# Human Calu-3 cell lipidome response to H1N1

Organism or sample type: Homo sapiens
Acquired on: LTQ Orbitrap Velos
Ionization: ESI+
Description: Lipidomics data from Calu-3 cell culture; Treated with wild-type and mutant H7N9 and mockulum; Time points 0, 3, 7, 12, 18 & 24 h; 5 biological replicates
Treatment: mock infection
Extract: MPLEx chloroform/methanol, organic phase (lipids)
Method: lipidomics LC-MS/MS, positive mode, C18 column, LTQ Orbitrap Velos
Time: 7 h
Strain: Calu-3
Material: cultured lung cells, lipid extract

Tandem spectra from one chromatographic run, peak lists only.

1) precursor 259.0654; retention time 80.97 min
vs (>70%): m/z 241.238
s (30-70%): m/z 135.116,175.188,199.141,217.143
m (10-30%): m/z 109.134,123.013,152.055,153.172,156.845,159.115,176.977,187.193,201.141,202.038,203.075,215.200,231.114,240.278
w (<10%): m/z 85.094,121.021,127.136,149.144,161.138,189.217,195.211,212.119,214.097

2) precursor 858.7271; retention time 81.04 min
vs (>70%): m/z 184.047
m (10-30%): m/z 185.014,841.636
w (<10%): m/z 186.106,798.502,840.604

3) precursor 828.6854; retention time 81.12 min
vs (>70%): m/z 183.997
s (30-70%): m/z 769.589
m (10-30%): m/z 810.579
w (<10%): m/z 572.768,768.519,770.837,811.542

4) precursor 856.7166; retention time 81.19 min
vs (>70%): m/z 184.001
w (<10%): m/z 838.523

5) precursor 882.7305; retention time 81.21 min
vs (>70%): m/z 183.987
s (30-70%): m/z 823.684
m (10-30%): m/z 822.815,864.842
w (<10%): m/z 616.688,626.534,699.704,797.672,824.471

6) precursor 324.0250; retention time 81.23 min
vs (>70%): m/z 263.984
s (30-70%): m/z 265.009
m (10-30%): m/z 306.284
w (<10%): m/z 282.135,307.261

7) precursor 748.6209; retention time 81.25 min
vs (>70%): m/z 183.970
w (<10%): m/z 185.083,688.141,730.580,731.513

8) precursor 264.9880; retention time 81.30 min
vs (>70%): m/z 222.977,264.987
s (30-70%): m/z 223.978
m (10-30%): m/z 224.979
w (<10%): m/z 221.993,247.972

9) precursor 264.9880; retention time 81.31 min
vs (>70%): m/z 247.230
s (30-70%): m/z 181.025
m (10-30%): m/z 167.059,191.104,205.049,207.073,219.218,221.076,223.131,237.193,246.206,248.125
w (<10%): m/z 99.111,140.968,148.988,169.118,177.191,208.246,218.240,220.120,222.113,229.150,233.273

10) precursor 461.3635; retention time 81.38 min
vs (>70%): m/z 443.266
s (30-70%): m/z 289.237,303.139,401.217,403.313,444.275
m (10-30%): m/z 141.111,155.164,307.179,359.203,405.200,418.281,419.387,424.881,452.429,459.231
w (<10%): m/z 179.048,275.115,321.194,365.192,373.329,376.168,377.294,384.231,387.393,391.360,402.216,420.232

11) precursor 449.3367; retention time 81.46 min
vs (>70%): m/z 431.305
s (30-70%): m/z 389.151,391.111,432.294
m (10-30%): m/z 141.110,290.219,291.156,309.217,390.153,407.168,413.329
w (<10%): m/z 178.988,335.239,349.018,353.115,361.346,364.081,373.151,375.394,377.144,388.182,392.163,393.209,405.465,406.148,417.896,419.246,433.150

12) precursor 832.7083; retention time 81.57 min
vs (>70%): m/z 184.037
m (10-30%): m/z 185.130,355.078,814.614
w (<10%): m/z 186.066,647.677,649.822,773.786,815.482

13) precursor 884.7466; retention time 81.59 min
vs (>70%): m/z 183.984
m (10-30%): m/z 184.999,824.476,866.424
w (<10%): m/z 478.258,628.313,701.874,787.449,797.181,799.321,806.303,821.757,822.825,826.274,826.882,841.957,867.528

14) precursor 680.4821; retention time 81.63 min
vs (>70%): m/z 624.515,662.431
s (30-70%): m/z 620.230,622.205,663.564
m (10-30%): m/z 351.106,355.197,525.307,553.535,584.480,595.213,621.125,628.425,634.505,635.383,642.198,644.443,649.478,651.634
w (<10%): m/z 357.107,414.803,452.070,483.560,500.179,510.306,529.408,598.953,623.185

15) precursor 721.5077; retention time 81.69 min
vs (>70%): m/z 184.027
s (30-70%): m/z 703.164
m (10-30%): m/z 594.561,661.445,703.861
w (<10%): m/z 185.123,449.422,463.312,567.508,580.091,593.493,660.243,663.171,664.465,665.459,676.926,694.575,704.781

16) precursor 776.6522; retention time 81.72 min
vs (>70%): m/z 183.979
m (10-30%): m/z 185.048,758.688
w (<10%): m/z 591.509,716.405,733.657,759.526

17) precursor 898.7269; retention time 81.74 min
vs (>70%): m/z 183.992,881.539
m (10-30%): m/z 520.530,599.715,837.914,838.748,839.748,880.314
w (<10%): m/z 492.595,505.422,515.580,565.297,598.360,601.551,602.216,619.604,642.929,682.627,764.468,796.466,811.511,840.768,848.260,855.084,862.766,871.301,889.327

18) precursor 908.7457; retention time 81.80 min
vs (>70%): m/z 849.796
m (10-30%): m/z 184.005,725.763,848.637,890.594,891.612
w (<10%): m/z 551.294,607.780,626.663,649.540,823.789,845.902,869.273,872.256,872.899

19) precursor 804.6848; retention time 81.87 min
vs (>70%): m/z 184.004
w (<10%): m/z 786.502,787.499

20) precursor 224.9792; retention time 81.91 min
vs (>70%): m/z 179.178,181.232,206.089,208.265
s (30-70%): m/z 137.066,189.146
m (10-30%): m/z 161.067,163.171,164.213,182.115,183.022,186.996

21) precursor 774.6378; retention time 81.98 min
vs (>70%): m/z 183.997
m (10-30%): m/z 731.598,756.664

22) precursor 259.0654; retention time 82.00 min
vs (>70%): m/z 199.001,217.063,241.268
s (30-70%): m/z 231.258,242.196
m (10-30%): m/z 109.103,128.007,135.102,159.199,169.084,185.166,200.003,202.045,213.083,215.107,216.105,227.156,240.239
w (<10%): m/z 90.083,114.083,145.104,156.978,164.992,177.028,180.006,200.968,214.077,223.197

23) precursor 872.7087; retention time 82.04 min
vs (>70%): m/z 184.037
s (30-70%): m/z 855.665
m (10-30%): m/z 575.538,813.824
w (<10%): m/z 464.523,492.439,608.743,813.077,814.895,829.442,842.393,854.430

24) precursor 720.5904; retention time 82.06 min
vs (>70%): m/z 184.017
s (30-70%): m/z 702.421
m (10-30%): m/z 660.562,703.601
w (<10%): m/z 437.026,463.336,482.512,520.607,534.831,537.619,580.451,594.459,659.863,662.402,674.563,676.329,678.037,678.663,688.448,693.544,694.885,698.522

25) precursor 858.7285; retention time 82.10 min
vs (>70%): m/z 184.018
m (10-30%): m/z 841.452
w (<10%): m/z 185.045,798.458,799.453,840.422

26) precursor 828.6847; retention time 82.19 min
vs (>70%): m/z 184.002
m (10-30%): m/z 769.162,769.817
w (<10%): m/z 572.907,687.764,743.789,810.850,811.778

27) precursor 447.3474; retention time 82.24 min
vs (>70%): m/z 289.114
s (30-70%): m/z 141.073,307.270
m (10-30%): m/z 85.082,99.109,429.474
w (<10%): m/z 149.046,387.049,389.188

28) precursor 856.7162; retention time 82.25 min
vs (>70%): m/z 184.042
w (<10%): m/z 797.736

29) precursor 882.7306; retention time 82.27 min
vs (>70%): m/z 184.010,823.771
m (10-30%): m/z 822.518,864.761,865.609
w (<10%): m/z 185.004,523.701,616.578,626.405,699.576,778.850,797.636,873.519

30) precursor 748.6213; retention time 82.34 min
vs (>70%): m/z 183.993
w (<10%): m/z 184.961,730.633,731.694
